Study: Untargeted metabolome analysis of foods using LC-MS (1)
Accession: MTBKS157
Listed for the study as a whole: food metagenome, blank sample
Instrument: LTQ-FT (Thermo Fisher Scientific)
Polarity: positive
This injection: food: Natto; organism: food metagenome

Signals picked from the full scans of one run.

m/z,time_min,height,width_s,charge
401.287,31.42,1.0e6,10,1
543.314,31.44,3.5e6,10,1
482.297,31.46,1.2e6,38,1
310.140,31.48,8.4e5,26,1
401.239,31.50,2.6e6,13,1
462.219,31.52,1.8e6,12,1
263.142,31.57,9.9e5,11,-
294.145,31.57,9.6e5,10,1
429.234,31.63,1.7e7,13,1
518.246,31.66,8.3e5,64,-
463.219,31.68,1.4e6,13,1
263.142,31.70,2.2e6,11,1
744.342,31.74,1.1e6,11,1
474.292,31.74,9.5e5,13,1
231.170,31.77,1.6e6,13,-
769.406,31.85,2.3e7,25,1
403.255,31.85,1.6e6,13,1
223.108,31.85,1.4e6,14,1
697.304,31.87,1.6e6,12,1
389.239,31.87,1.1e6,12,1
558.277,31.94,6.0e6,13,1
295.129,31.94,7.9e5,11,-
491.782,31.96,1.4e6,11,2
295.165,32.01,4.6e6,13,1
475.276,32.16,1.9e6,51,1
631.341,32.16,1.1e6,9,1
418.237,32.20,1.5e6,9,2
553.335,32.23,2.1e6,25,1
520.293,32.23,9.6e5,10,2
543.277,32.25,4.8e6,10,1
522.292,32.25,1.5e6,10,1
261.650,32.27,8.6e5,9,2
399.260,32.29,6.4e6,13,1
797.514,32.29,9.8e5,11,-
677.326,32.29,9.0e5,53,1
237.123,32.38,8.2e5,13,1
620.269,32.40,2.0e6,13,2
655.788,32.40,1.2e6,15,2
374.228,32.43,1.2e6,16,1
310.140,32.47,2.9e6,9,1
460.277,32.47,8.7e5,12,1
458.297,32.49,8.5e5,15,1
300.192,32.51,1.6e6,25,1
615.298,32.54,8.4e5,16,1
901.427,32.56,2.9e6,20,1
518.246,32.58,1.4e6,15,1
231.170,32.62,1.0e7,13,1
461.333,32.62,4.6e6,13,1
530.355,32.67,9.8e5,20,1
736.362,32.69,1.1e6,25,-
480.752,32.71,1.9e6,12,2
295.129,32.82,9.9e5,17,-
475.276,32.87,8.1e6,13,1
459.281,32.87,2.5e6,20,1
679.366,32.89,1.1e6,12,1
205.096,32.91,1.1e6,26,1
205.097,32.95,2.6e6,22,1
409.187,32.95,9.1e5,16,1
286.176,33.07,1.2e6,26,1
649.297,33.09,9.1e5,16,1
620.269,33.14,1.2e6,12,2
506.334,33.14,8.1e5,11,1
677.325,33.21,3.1e6,22,1
734.347,33.21,2.4e6,9,1
543.314,33.21,2.0e6,13,1
458.297,33.27,3.2e6,12,1
399.260,33.27,1.5e6,12,1
423.188,33.32,8.8e5,11,1
615.299,33.40,1.3e6,12,1
488.272,33.45,9.5e5,17,1
378.202,33.47,1.3e6,13,1
417.271,33.49,1.4e6,11,1
539.319,33.51,1.6e6,12,1
669.394,33.56,1.2e6,12,1
469.225,33.58,9.5e5,13,2
901.427,33.60,4.7e6,9,1
478.230,33.60,2.9e6,21,1
459.281,33.65,1.2e7,11,1
368.685,33.65,1.3e6,11,2
736.362,33.67,2.6e6,9,1
680.289,33.78,1.5e6,13,1
787.384,33.78,1.0e6,11,1
730.363,33.80,1.3e6,13,1
364.187,33.80,1.1e6,11,-
456.282,33.82,1.6e6,13,1
958.451,33.85,9.3e5,11,1
1020.466,33.87,2.7e6,15,1
708.334,33.89,8.7e5,16,2
662.335,33.94,1.2e7,11,1
526.324,34.05,9.9e5,11,1
424.219,34.07,3.2e6,12,2
847.432,34.07,3.1e6,12,1
469.225,34.09,1.3e6,13,2
316.223,34.09,9.1e5,14,1
415.255,34.12,1.8e6,13,1
488.272,34.12,1.1e6,13,1
583.789,34.14,9.9e5,9,2
553.335,34.18,1.4e6,16,1
236.128,34.18,1.0e6,33,1
680.289,34.20,1.3e6,9,1
